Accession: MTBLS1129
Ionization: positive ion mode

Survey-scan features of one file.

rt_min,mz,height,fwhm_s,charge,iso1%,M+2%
1.08,218.151,9.1e3,5,-,-,-
1.10,189.007,1.2e4,3,-,-,-
1.12,321.702,5.2e3,7,2,38,-
1.14,130.967,1.6e4,85,-,-,-
1.15,303.115,5.7e3,3,-,-,-
1.17,255.945,8.2e3,10,-,-,-
1.18,276.143,5.8e3,3,-,-,-
1.20,288.204,9.2e3,5,-,-,-
1.23,231.630,6.2e3,3,-,-,-
1.24,257.975,6.9e3,18,-,-,-
1.24,185.114,5.4e3,6,-,-,-
1.25,136.062,1.3e4,5,-,-,-
1.25,290.085,7.8e3,5,-,-,-
1.25,220.023,6.4e3,29,-,-,-
1.25,231.907,6.1e3,14,-,-,-
1.28,185.022,6.4e3,3,-,-,-
1.28,272.933,5.6e3,11,-,-,-
1.29,255.945,8.4e3,5,-,-,-
1.30,218.142,3.8e4,3,-,-,-
1.30,158.961,8.4e3,31,-,-,-
1.31,195.965,6.4e3,7,-,-,-
1.32,236.070,2.9e4,3,-,-,-
1.32,257.979,7.4e3,1,-,-,-
1.33,185.115,5.8e3,6,-,-,-
1.33,218.974,5.2e3,3,-,-,-
1.34,195.962,5.7e3,29,-,-,-
1.34,236.073,3.0e4,10,-,-,-
1.35,290.945,9.0e3,34,-,-,-
1.35,257.975,7.5e3,10,-,-,-
1.37,110.009,3.2e4,82,1,16,-
1.39,255.945,8.4e3,2,-,-,-
1.40,272.933,5.6e3,7,-,-,-
1.42,139.987,5.5e3,64,-,-,-
1.45,255.942,7.3e3,6,-,-,-
1.46,306.081,4.2e4,7,-,-,-
1.46,159.027,1.7e4,8,-,-,-
1.46,322.053,1.1e4,8,1,13,-
1.46,135.030,9.1e3,6,-,-,-
1.47,284.099,2.6e4,6,1,13,-
1.47,574.160,1.8e4,4,1,24,-
1.47,229.155,5.6e3,3,-,-,-
1.47,429.065,5.3e3,5,-,-,-
1.48,368.051,6.0e3,5,-,-,-
1.48,353.041,3.1e4,6,-,-,-
1.48,220.999,2.2e4,6,-,-,-
1.48,119.035,9.5e3,6,-,-,-
1.48,269.089,7.3e3,6,1,12,-
1.48,412.076,5.3e3,7,-,-,-
1.48,370.031,5.2e3,6,-,-,-
1.49,371.049,1.1e4,6,-,-,-
1.49,237.989,5.3e3,4,-,-,-
1.49,193.002,5.6e3,7,-,-,-
1.52,316.053,4.2e4,2,-,-,-
1.52,241.978,4.1e4,2,-,-,-
1.52,88.952,3.3e4,2,-,-,-
1.52,141.001,2.6e4,1,-,-,-
1.52,198.938,1.9e4,1,-,-,-
1.52,163.025,1.6e4,1,-,-,-
1.52,100.111,1.6e4,1,-,-,-
1.52,188.917,1.5e4,2,-,-,-
1.52,318.876,1.4e4,2,-,-,-
1.52,231.907,1.3e4,23,-,-,-
1.52,350.831,1.2e4,2,-,-,-
1.52,259.989,9.5e3,1,-,-,-
1.52,368.844,7.4e3,2,-,-,-
1.52,428.003,5.8e3,2,-,-,-
1.52,220.879,5.4e3,2,-,-,-
1.53,375.186,5.2e3,3,-,-,-
1.55,220.026,5.9e3,4,-,-,-
1.55,185.021,5.5e3,2,-,-,-
1.56,160.077,7.7e3,3,-,-,-
1.58,232.927,6.7e3,12,-,-,-
1.63,255.942,8.3e3,3,-,-,-
1.63,272.933,5.3e3,2,-,-,-
1.63,306.166,1.2e4,5,-,-,-
1.66,236.073,3.2e4,23,-,-,-
1.67,173.078,2.7e4,5,-,-,-
1.68,257.979,7.3e3,5,-,-,-
1.70,158.027,3.0e4,346,-,-,-
1.71,257.975,8.2e3,12,-,-,-
1.72,218.151,1.2e4,26,-,-,-
1.73,160.987,1.7e4,53,-,-,-
1.74,220.023,8.3e3,14,-,-,-
1.74,187.056,6.6e3,52,-,-,-
1.74,320.180,5.5e3,6,1,16,-
1.74,128.019,2.4e4,78,-,-,-
1.74,273.955,1.6e4,53,-,-,-
1.74,290.945,1.0e4,18,-,-,-
1.74,197.035,7.3e3,5,-,-,-
1.75,118.122,1.1e4,49,-,-,-
1.75,162.007,5.5e3,52,-,-,-
1.75,203.034,1.0e4,51,-,-,-
1.77,275.073,8.1e3,4,-,-,-
1.77,188.066,1.2e4,4,1,15,-
1.78,79.018,9.4e3,52,-,-,-
1.78,134.119,1.5e4,7,1,7,-
1.79,255.942,8.7e3,3,-,-,-
1.81,232.927,5.8e3,4,-,-,-
1.82,294.045,1.4e4,2,-,-,-
1.82,112.050,1.2e4,2,-,-,-
